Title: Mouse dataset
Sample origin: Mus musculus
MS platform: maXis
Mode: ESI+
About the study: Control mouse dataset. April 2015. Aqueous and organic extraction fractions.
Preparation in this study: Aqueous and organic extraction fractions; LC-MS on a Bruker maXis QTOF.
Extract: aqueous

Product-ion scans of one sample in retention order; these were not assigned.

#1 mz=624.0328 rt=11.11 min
- 331.954 (24),
- 393.970 (32),
- 413.979 (22),
- 455.990 (43),
- 475.993 (27),
- 477.987 (49),
- 540.005 (131),
- 541.013 (21),
- 558.017 (52),
- 622.028 (1000),
- 624.034 (25)

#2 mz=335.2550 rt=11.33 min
- 65.943 (107),
- 121.098 (79),
- 135.009 (98),
- 153.092 (82),
- 168.921 (79),
- 181.133 (117),
- 193.130 (98),
- 196.885 (86),
- 221.008 (85),
- 232.861 (80),
- 235.075 (82),
- 245.979 (82),
- 257.252 (80),
- 295.193 (707),
- 296.199 (203),
- 307.147 (82),
- 313.206 (1000),
- 314.211 (112),
- 315.200 (82),
- 331.215 (442),
- 332.218 (185),
- 333.221 (98)

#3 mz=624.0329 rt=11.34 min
- 393.971 (38),
- 455.986 (26),
- 475.995 (26),
- 477.990 (36),
- 540.005 (162),
- 558.012 (37),
- 622.028 (1000),
- 624.032 (28)

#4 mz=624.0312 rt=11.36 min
- 331.956 (20),
- 393.970 (37),
- 415.970 (23),
- 455.986 (23),
- 475.994 (26),
- 477.988 (49),
- 540.005 (103),
- 541.005 (27),
- 558.019 (36),
- 622.029 (1000),
- 624.031 (31)

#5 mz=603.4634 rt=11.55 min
- 110.896 (64),
- 129.098 (54),
- 181.158 (49),
- 260.964 (46),
- 300.194 (43),
- 319.194 (45),
- 321.209 (759),
- 322.211 (104),
- 327.227 (43),
- 339.221 (1000),
- 340.221 (94),
- 341.219 (101),
- 343.215 (61),
- 355.006 (43),
- 357.233 (74),
- 358.227 (50),
- 367.885 (47),
- 417.156 (60),
- 439.240 (45),
- 456.019 (47),
- 507.148 (45),
- 535.067 (43)

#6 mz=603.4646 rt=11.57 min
- 98.065 (39),
- 131.081 (42),
- 144.889 (40),
- 153.129 (45),
- 184.021 (40),
- 272.082 (46),
- 297.201 (40),
- 321.210 (402),
- 322.213 (138),
- 323.221 (70),
- 339.139 (45),
- 339.220 (1000),
- 339.337 (42),
- 340.052 (40),
- 340.228 (99),
- 341.227 (80),
- 348.906 (40),
- 357.228 (335),
- 358.234 (38),
- 374.881 (42),
- 427.371 (42),
- 566.654 (39)

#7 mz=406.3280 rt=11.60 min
- 133.083 (55),
- 159.913 (53),
- 171.088 (50),
- 210.835 (61),
- 225.104 (88),
- 250.998 (50),
- 259.096 (55),
- 321.210 (931),
- 321.269 (54),
- 322.208 (170),
- 323.216 (79),
- 339.219 (1000),
- 340.224 (256),
- 341.225 (56),
- 343.216 (68),
- 351.975 (53),
- 357.232 (137),
- 358.234 (63),
- 360.234 (67),
- 360.322 (109),
- 363.242 (105),
- 406.328 (84)

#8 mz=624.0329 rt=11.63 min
- 393.970 (34),
- 413.976 (21),
- 415.973 (20),
- 455.987 (27),
- 475.993 (23),
- 477.987 (52),
- 540.004 (124),
- 558.015 (39),
- 622.029 (1000),
- 624.029 (26)

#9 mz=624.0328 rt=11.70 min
- 393.969 (46),
- 413.979 (21),
- 415.969 (30),
- 455.988 (24),
- 475.992 (26),
- 477.988 (44),
- 540.006 (121),
- 541.012 (27),
- 558.016 (41),
- 622.029 (1000),
- 624.029 (31)

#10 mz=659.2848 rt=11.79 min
- 121.098 (122),
- 167.020 (105),
- 189.190 (121),
- 212.070 (128),
- 223.001 (107),
- 229.822 (121),
- 283.318 (168),
- 331.113 (119),
- 337.268 (141),
- 367.046 (117),
- 444.914 (139),
- 449.046 (111),
- 460.804 (113),
- 472.376 (111),
- 494.256 (107),
- 502.877 (128),
- 541.031 (121),
- 547.993 (151),
- 557.430 (117),
- 582.775 (107),
- 611.544 (130),
- 659.285 (1000)

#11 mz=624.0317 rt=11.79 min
- 331.952 (24),
- 393.969 (24),
- 413.977 (21),
- 415.972 (25),
- 455.989 (28),
- 475.994 (25),
- 477.989 (56),
- 540.005 (110),
- 541.010 (24),
- 558.016 (59),
- 622.029 (1000),
- 624.033 (27)

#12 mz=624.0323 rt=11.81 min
- 393.971 (40),
- 415.971 (26),
- 455.986 (26),
- 475.997 (39),
- 477.989 (57),
- 540.005 (152),
- 541.007 (27),
- 558.015 (41),
- 622.028 (1000)

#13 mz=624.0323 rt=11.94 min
- 331.956 (23),
- 393.969 (40),
- 415.972 (24),
- 455.985 (41),
- 475.993 (32),
- 477.989 (60),
- 540.005 (158),
- 558.017 (55),
- 622.029 (1000),
- 624.035 (28)

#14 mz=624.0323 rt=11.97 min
- 393.969 (27),
- 413.977 (33),
- 415.970 (22),
- 455.985 (30),
- 475.993 (30),
- 477.990 (59),
- 540.005 (121),
- 541.004 (24),
- 558.015 (42),
- 622.029 (1000),
- 624.032 (28)

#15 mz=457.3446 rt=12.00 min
- 116.053 (160),
- 140.104 (144),
- 172.077 (188),
- 186.113 (114),
- 218.824 (86),
- 240.271 (467),
- 241.263 (83),
- 255.217 (129),
- 264.280 (85),
- 275.867 (82),
- 283.245 (123),
- 298.257 (1000),
- 299.260 (251),
- 299.952 (94),
- 308.330 (119),
- 309.341 (90),
- 310.266 (81),
- 354.329 (197),
- 355.337 (83),
- 411.334 (83),
- 440.313 (85),
- 457.343 (313)

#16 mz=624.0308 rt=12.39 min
- 331.956 (23),
- 393.971 (34),
- 413.976 (29),
- 455.986 (25),
- 475.992 (34),
- 477.991 (57),
- 540.005 (132),
- 541.013 (30),
- 558.016 (54),
- 622.029 (1000),
- 624.031 (30)

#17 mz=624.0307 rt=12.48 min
- 331.955 (22),
- 393.969 (33),
- 415.973 (22),
- 455.985 (26),
- 475.995 (24),
- 477.987 (55),
- 540.005 (118),
- 558.015 (43),
- 622.028 (1000),
- 624.034 (31)

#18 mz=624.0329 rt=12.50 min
- 393.972 (37),
- 415.973 (22),
- 455.988 (26),
- 475.996 (40),
- 477.988 (45),
- 540.005 (141),
- 541.009 (24),
- 558.018 (51),
- 622.028 (1000),
- 624.032 (33)

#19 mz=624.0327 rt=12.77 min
- 393.968 (39),
- 455.986 (24),
- 475.991 (29),
- 477.989 (58),
- 540.004 (156),
- 541.006 (34),
- 558.016 (34),
- 622.029 (1000),
- 624.028 (31)

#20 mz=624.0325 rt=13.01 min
- 289.943 (21),
- 331.952 (21),
- 351.961 (24),
- 393.971 (53),
- 415.974 (21),
- 455.990 (45),
- 475.995 (43),
- 477.988 (68),
- 540.005 (148),
- 541.013 (24),
- 558.015 (56),
- 622.029 (1000),
- 624.037 (36)

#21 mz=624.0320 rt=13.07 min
- 331.953 (22),
- 393.972 (43),
- 413.976 (22),
- 415.974 (23),
- 455.985 (33),
- 475.996 (39),
- 477.990 (57),
- 540.006 (116),
- 558.016 (48),
- 622.029 (1000),
- 624.032 (34)

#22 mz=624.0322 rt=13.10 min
- 331.953 (23),
- 393.971 (34),
- 415.974 (26),
- 455.986 (33),
- 475.993 (32),
- 477.988 (53),
- 540.006 (131),
- 541.011 (21),
- 558.015 (45),
- 622.029 (1000),
- 624.030 (30)

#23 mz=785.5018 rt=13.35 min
- 184.072 (353),
- 185.079 (130),
- 215.040 (140),
- 271.232 (127),
- 272.860 (132),
- 284.810 (130),
- 285.825 (135),
- 346.781 (137),
- 351.076 (132),
- 352.270 (150),
- 398.850 (137),
- 408.832 (123),
- 505.302 (162),
- 618.567 (130),
- 632.839 (123),
- 687.605 (127),
- 762.514 (154),
- 764.026 (135),
- 780.829 (123),
- 782.922 (150),
- 783.601 (189),
- 785.510 (1000)

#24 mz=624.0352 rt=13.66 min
- 393.971 (28),
- 415.974 (24),
- 455.990 (24),
- 475.996 (32),
- 477.990 (52),
- 540.006 (131),
- 558.016 (51),
- 622.029 (1000),
- 624.031 (35)

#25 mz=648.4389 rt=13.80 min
- 182.123 (139),
- 192.042 (169),
- 192.909 (217),
- 244.841 (142),
- 280.898 (150),
- 309.114 (153),
- 317.140 (153),
- 318.016 (153),
- 341.934 (142),
- 346.794 (155),
- 347.806 (150),
- 362.246 (145),
- 448.654 (161),
- 467.308 (142),
- 518.337 (190),
- 545.378 (139),
- 628.756 (198),
- 645.686 (153),
- 645.904 (142),
- 645.954 (177),
- 646.212 (161),
- 648.437 (1000)

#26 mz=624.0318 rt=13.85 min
- 393.970 (28),
- 455.988 (30),
- 475.992 (29),
- 477.990 (42),
- 540.006 (126),
- 558.017 (43),
- 622.028 (1000),
- 624.030 (33)

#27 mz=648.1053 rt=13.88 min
- 118.026 (135),
- 149.036 (166),
- 158.964 (110),
- 184.887 (105),
- 200.946 (114),
- 216.918 (114),
- 225.887 (109),
- 243.010 (101),
- 261.138 (103),
- 269.851 (135),
- 384.791 (105),
- 392.954 (128),
- 409.255 (105),
- 438.798 (126),
- 496.320 (105),
- 611.904 (105),
- 612.608 (122),
- 634.694 (156),
- 645.422 (128),
- 645.456 (191),
- 646.491 (126),
- 648.102 (1000)

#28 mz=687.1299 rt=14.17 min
- 158.094 (114),
- 158.962 (96),
- 216.919 (101),
- 226.947 (97),
- 243.911 (105),
- 252.881 (99),
- 275.041 (119),
- 284.813 (134),
- 297.122 (107),
- 300.801 (112),
- 360.223 (147),
- 378.330 (105),
- 470.752 (116),
- 478.822 (99),
- 496.333 (151),
- 592.390 (118),
- 621.869 (134),
- 640.010 (105),
- 662.252 (134),
- 667.465 (129),
- 682.179 (105),
- 687.131 (1000)

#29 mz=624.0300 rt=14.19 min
- 331.956 (23),
- 393.969 (33),
- 413.977 (24),
- 455.987 (38),
- 475.998 (26),
- 477.990 (63),
- 540.004 (146),
- 558.016 (39),
- 622.028 (1000),
- 624.034 (36)

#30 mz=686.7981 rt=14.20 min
- 119.088 (113),
- 158.963 (126),
- 162.912 (126),
- 164.915 (109),
- 165.924 (125),
- 184.890 (111),
- 198.864 (109),
- 220.949 (103),
- 284.822 (197),
- 289.210 (103),
- 296.019 (136),
- 314.205 (117),
- 348.887 (107),
- 351.226 (119),
- 401.175 (102),
- 435.283 (115),
- 525.366 (245),
- 601.888 (117),
- 648.131 (138),
- 661.244 (115),
- 667.425 (105),
- 686.792 (1000)

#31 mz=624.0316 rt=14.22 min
- 351.959 (23),
- 393.968 (38),
- 413.978 (25),
- 415.969 (29),
- 455.988 (34),
- 475.992 (31),
- 477.990 (63),
- 540.005 (135),
- 558.013 (43),
- 622.029 (1000),
- 624.031 (28)

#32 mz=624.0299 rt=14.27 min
- 393.972 (36),
- 413.975 (21),
- 415.971 (23),
- 455.987 (29),
- 475.994 (27),
- 477.989 (49),
- 540.007 (105),
- 541.009 (21),
- 558.016 (47),
- 622.029 (1000),
- 624.030 (34)

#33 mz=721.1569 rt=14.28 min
- 175.956 (108),
- 184.884 (112),
- 216.921 (148),
- 226.968 (116),
- 242.130 (104),
- 324.890 (112),
- 330.157 (110),
- 427.035 (106),
- 446.272 (114),
- 451.288 (139),
- 467.304 (154),
- 489.331 (133),
- 496.333 (123),
- 518.324 (104),
- 535.330 (106),
- 627.889 (129),
- 659.541 (106),
- 667.435 (106),
- 702.154 (108),
- 703.711 (137),
- 719.459 (144),
- 721.160 (1000)

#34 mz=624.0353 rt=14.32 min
- 331.954 (30),
- 393.971 (26),
- 413.981 (21),
- 455.990 (42),
- 475.995 (40),
- 477.987 (67),
- 540.004 (136),
- 541.009 (29),
- 558.015 (55),
- 622.028 (1000),
- 624.035 (36)

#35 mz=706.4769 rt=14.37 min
- 144.073 (169),
- 184.889 (133),
- 190.905 (142),
- 215.166 (131),
- 284.952 (144),
- 313.697 (149),
- 386.174 (131),
- 409.263 (198),
- 410.250 (137),
- 423.063 (146),
- 446.717 (153),
- 512.870 (135),
- 514.832 (149),
- 554.877 (137),
- 645.702 (140),
- 679.988 (169),
- 698.410 (151),
- 703.450 (133),
- 703.689 (162),
- 704.244 (146),
- 704.529 (171),
- 706.479 (1000)

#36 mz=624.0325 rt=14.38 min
- 331.951 (26),
- 393.967 (41),
- 415.972 (29),
- 455.988 (41),
- 475.995 (36),
- 477.988 (54),
- 540.006 (161),
- 541.014 (28),
- 558.017 (40),
- 622.029 (1000),
- 624.034 (35)

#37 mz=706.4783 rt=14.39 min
- 90.912 (74),
- 151.006 (59),
- 186.126 (59),
- 216.918 (79),
- 226.963 (84),
- 242.934 (68),
- 247.827 (62),
- 329.876 (73),
- 374.951 (83),
- 517.359 (61),
- 554.376 (85),
- 620.441 (67),
- 649.039 (63),
- 687.787 (61),
- 692.705 (64),
- 697.816 (76),
- 703.463 (89),
- 703.737 (141),
- 703.962 (76),
- 704.075 (65),
- 704.234 (64),
- 706.482 (1000)

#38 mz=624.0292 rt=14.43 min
- 393.971 (22),
- 455.986 (34),
- 475.991 (28),
- 477.988 (82),
- 540.008 (164),
- 558.021 (28),
- 622.029 (1000),
- 624.031 (33)

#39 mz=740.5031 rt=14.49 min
- 115.080 (116),
- 158.974 (130),
- 159.137 (112),
- 175.028 (114),
- 216.930 (140),
- 226.944 (120),
- 244.150 (142),
- 255.897 (116),
- 378.338 (116),
- 383.816 (124),
- 386.996 (128),
- 402.264 (140),
- 420.958 (130),
- 510.336 (130),
- 677.443 (112),
- 695.998 (112),
- 700.484 (134),
- 701.411 (126),
- 708.248 (114),
- 718.475 (122),
- 725.695 (114),
- 740.501 (1000)

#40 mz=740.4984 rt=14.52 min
- 223.804 (112),
- 231.158 (104),
- 241.907 (106),
- 243.945 (163),
- 294.679 (96),
- 333.192 (112),
- 389.247 (102),
- 432.850 (102),
- 465.018 (120),
- 470.947 (149),
- 495.324 (163),
- 505.353 (96),
- 506.342 (104),
- 553.285 (108),
- 553.678 (125),
- 570.204 (102),
- 671.190 (116),
- 695.967 (139),
- 703.469 (112),
- 704.472 (110),
- 737.516 (98),
- 740.498 (1000)

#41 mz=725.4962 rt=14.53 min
- 177.120 (201),
- 215.143 (218),
- 217.922 (166),
- 220.955 (166),
- 264.850 (166),
- 275.993 (172),
- 331.008 (172),
- 356.152 (157),
- 420.868 (169),
- 438.791 (174),
- 467.795 (166),
- 468.320 (204),
- 543.350 (160),
- 583.420 (169),
- 603.413 (169),
- 705.471 (189),
- 706.507 (180),
- 707.502 (192),
- 712.205 (227),
- 720.216 (195),
- 720.381 (221),
- 725.489 (1000)

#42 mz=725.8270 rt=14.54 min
- 184.888 (130),
- 195.800 (145),
- 216.922 (111),
- 217.243 (109),
- 219.001 (100),
- 222.980 (126),
- 253.873 (111),
- 298.886 (106),
- 308.880 (100),
- 324.993 (119),
- 348.791 (108),
- 361.929 (100),
- 409.256 (119),
- 496.817 (124),
- 612.909 (108),
- 621.423 (167),
- 650.409 (115),
- 679.463 (102),
- 682.440 (117),
- 695.053 (117),
- 706.812 (139),
- 725.829 (1000)

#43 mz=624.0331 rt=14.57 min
- 331.954 (22),
- 393.971 (38),
- 413.970 (23),
- 415.973 (31),
- 455.988 (23),
- 475.993 (35),
- 477.993 (68),
- 540.005 (132),
- 541.005 (25),
- 558.009 (49),
- 622.028 (1000),
- 624.028 (33)

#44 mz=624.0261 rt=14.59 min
- 289.947 (25),
- 331.953 (22),
- 393.971 (28),
- 413.981 (28),
- 455.987 (23),
- 475.995 (41),
- 477.989 (54),
- 540.007 (113),
- 541.010 (24),
- 558.013 (61),
- 622.029 (1000),
- 624.031 (40)

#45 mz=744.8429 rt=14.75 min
- 107.966 (116),
- 200.972 (118),
- 226.950 (116),
- 245.917 (118),
- 269.054 (110),
- 328.991 (120),
- 366.984 (135),
- 386.914 (131),
- 409.766 (112),
- 429.786 (114),
- 431.782 (129),
- 450.123 (135),
- 554.371 (146),
- 573.697 (139),
- 697.611 (120),
- 707.226 (143),
- 725.491 (120),
- 725.872 (112),
- 726.480 (122),
- 743.143 (177),
- 743.240 (127),
- 744.846 (1000)

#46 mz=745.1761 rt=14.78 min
- 60.037 (69),
- 158.996 (75),
- 226.946 (104),
- 290.172 (84),
- 351.211 (81),
- 355.046 (75),
- 404.987 (71),
- 438.286 (76),
- 438.786 (71),
- 541.356 (81),
- 583.939 (87),
- 603.397 (83),
- 604.899 (77),
- 633.401 (67),
- 720.455 (87),
- 724.810 (89),
- 725.483 (105),
- 725.828 (87),
- 726.158 (120),
- 726.515 (80),
- 742.165 (67),
- 745.174 (1000)

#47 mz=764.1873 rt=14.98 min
- 192.923 (153),
- 203.059 (158),
- 217.085 (148),
- 226.947 (219),
- 232.913 (177),
- 243.954 (153),
- 262.942 (170),
- 273.176 (145),
- 404.887 (145),
- 438.482 (170),
- 525.376 (214),
- 525.854 (148),
- 574.890 (187),
- 605.399 (148),
- 719.852 (163),
- 726.236 (150),
- 735.668 (153),
- 744.168 (145),
- 744.853 (145),
- 761.474 (170),
- 762.274 (167),
- 764.192 (1000)

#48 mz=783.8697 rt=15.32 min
- 216.926 (195),
- 226.960 (344),
- 240.958 (139),
- 301.004 (137),
- 330.889 (139),
- 372.908 (137),
- 383.002 (154),
- 389.196 (151),
- 409.276 (142),
- 467.305 (171),
- 471.133 (144),
- 474.708 (168),
- 488.878 (207),
- 554.859 (151),
- 737.630 (163),
- 750.136 (168),
- 764.507 (264),
- 764.843 (166),
- 765.256 (173),
- 774.849 (147),
- 775.242 (149),
- 783.874 (1000)

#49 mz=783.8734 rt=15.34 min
- 226.945 (168),
- 232.076 (86),
- 243.953 (90),
- 298.866 (95),
- 305.869 (88),
- 305.960 (94),
- 342.947 (92),
- 352.907 (113),
- 436.929 (90),
- 472.827 (97),
- 546.872 (106),
- 582.983 (90),
- 630.375 (99),
- 633.001 (88),
- 642.445 (103),
- 670.452 (115),
- 697.979 (90),
- 708.439 (92),
- 739.463 (95),
- 778.414 (104),
- 781.451 (88),
- 783.869 (1000)

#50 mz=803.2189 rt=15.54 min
- 117.089 (130),
- 136.973 (156),
- 158.967 (119),
- 197.973 (121),
- 226.955 (254),
- 234.922 (140),
- 274.926 (126),
- 306.897 (124),
- 330.918 (124),
- 362.924 (165),
- 396.913 (121),
- 416.839 (135),
- 484.947 (140),
- 496.826 (146),
- 553.331 (149),
- 677.448 (169),
- 744.352 (151),
- 778.869 (137),
- 779.153 (121),
- 787.290 (137),
- 800.203 (153),
- 803.220 (1000)

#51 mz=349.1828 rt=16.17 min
- 107.962 (130),
- 116.949 (110),
- 116.973 (101),
- 128.949 (93),
- 148.925 (84),
- 151.148 (99),
- 158.956 (101),
- 195.085 (97),
- 195.992 (89),
- 208.932 (84),
- 214.924 (97),
- 215.873 (88),
- 216.862 (99),
- 217.883 (97),
- 229.117 (101),
- 277.254 (97),
- 283.167 (114),
- 290.162 (130),
- 302.045 (101),
- 347.196 (102),
- 347.324 (99),
- 349.184 (1000)

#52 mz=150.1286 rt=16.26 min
- 92.037 (73),
- 95.059 (84),
- 107.062 (121),
- 109.075 (124),
- 110.085 (95),
- 111.092 (101),
- 112.108 (80),
- 115.052 (70),
- 118.071 (72),
- 120.077 (165),
- 121.090 (70),
- 122.086 (84),
- 123.091 (74),
- 134.072 (76),
- 134.095 (463),
- 135.105 (1000),
- 136.073 (90),
- 136.104 (200),
- 137.127 (84),
- 148.059 (77),
- 148.089 (145),
- 150.129 (707)

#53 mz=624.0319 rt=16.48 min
- 331.954 (21),
- 393.970 (41),
- 413.978 (27),
- 415.973 (23),
- 455.988 (23),
- 475.996 (30),
- 477.989 (58),
- 540.005 (134),
- 541.009 (24),
- 558.018 (47),
- 622.029 (1000),
- 624.037 (22)

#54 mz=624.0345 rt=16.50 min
- 331.952 (22),
- 393.971 (46),
- 413.975 (25),
- 455.989 (27),
- 475.995 (31),
- 477.988 (49),
- 540.006 (118),
- 541.006 (22),
- 558.018 (53),
- 622.029 (1000),
- 624.033 (28)

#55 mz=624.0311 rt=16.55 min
- 393.971 (23),
- 415.970 (21),
- 455.986 (27),
- 475.993 (28),
- 477.988 (50),
- 540.006 (126),
- 541.006 (23),
- 558.016 (44),
- 622.028 (1000)

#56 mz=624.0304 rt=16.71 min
- 393.970 (36),
- 413.979 (25),
- 415.972 (22),
- 455.986 (26),
- 475.992 (31),
- 477.990 (63),
- 540.005 (135),
- 541.007 (25),
- 558.017 (41),
- 622.028 (1000),
- 624.028 (36)

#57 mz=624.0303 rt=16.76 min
- 393.969 (22),
- 415.972 (22),
- 455.984 (25),
- 475.992 (28),
- 477.988 (53),
- 540.005 (129),
- 558.015 (40),
- 622.028 (1000),
- 624.029 (28)

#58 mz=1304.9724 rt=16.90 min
- 219.870 (57),
- 394.841 (80),
- 483.824 (54),
- 509.745 (50),
- 534.182 (50),
- 582.013 (88),
- 647.932 (57),
- 683.949 (204),
- 684.953 (55),
- 685.943 (117),
- 701.959 (1000),
- 702.955 (123),
- 703.958 (297),
- 704.954 (60),
- 711.962 (149),
- 712.954 (77),
- 713.940 (71),
- 714.962 (57),
- 938.681 (55),
- 965.417 (58),
- 1177.699 (53),
- 1304.968 (112)

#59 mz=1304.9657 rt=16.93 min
- 117.110 (67),
- 458.235 (68),
- 493.525 (96),
- 517.996 (64),
- 622.046 (69),
- 681.972 (140),
- 683.950 (189),
- 685.967 (153),
- 698.960 (72),
- 701.793 (114),
- 701.957 (1000),
- 702.970 (162),
- 703.957 (287),
- 711.954 (215),
- 713.964 (132),
- 802.927 (98),
- 821.262 (78),
- 909.317 (72),
- 932.654 (86),
- 935.123 (81),
- 1031.903 (76),
- 1304.968 (139)

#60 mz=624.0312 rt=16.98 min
- 393.970 (28),
- 413.977 (20),
- 455.985 (20),
- 475.992 (29),
- 477.987 (40),
- 540.004 (111),
- 558.013 (42),
- 622.028 (1000),
- 624.032 (21)

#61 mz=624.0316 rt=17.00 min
- 393.969 (33),
- 413.975 (27),
- 475.993 (20),
- 477.989 (44),
- 540.004 (112),
- 558.013 (40),
- 622.028 (1000),
- 624.031 (24)

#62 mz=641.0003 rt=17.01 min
- 232.992 (384),
- 358.878 (398),
- 381.802 (398),
- 393.024 (427),
- 426.437 (413),
- 458.030 (442),
- 459.249 (442),
- 460.231 (391),
- 482.868 (543),
- 496.900 (406),
- 501.595 (486),
- 507.397 (406),
- 535.291 (500),
- 536.724 (457),
- 540.072 (457),
- 541.039 (435),
- 542.703 (500),
- 557.095 (384),
- 564.040 (391),
- 599.657 (406),
- 602.025 (1000),
- 622.013 (384)

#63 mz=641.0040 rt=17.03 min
- 134.961 (398),
- 180.899 (413),
- 290.930 (616),
- 367.117 (464),
- 416.825 (413),
- 425.910 (406),
- 431.341 (500),
- 435.800 (464),
- 457.370 (478),
- 471.838 (391),
- 522.963 (427),
- 527.720 (406),
- 528.782 (427),
- 535.793 (464),
- 538.011 (427),
- 540.012 (630),
- 551.963 (623),
- 574.553 (500),
- 589.079 (522),
- 592.020 (478),
- 602.022 (1000),
- 622.033 (645)
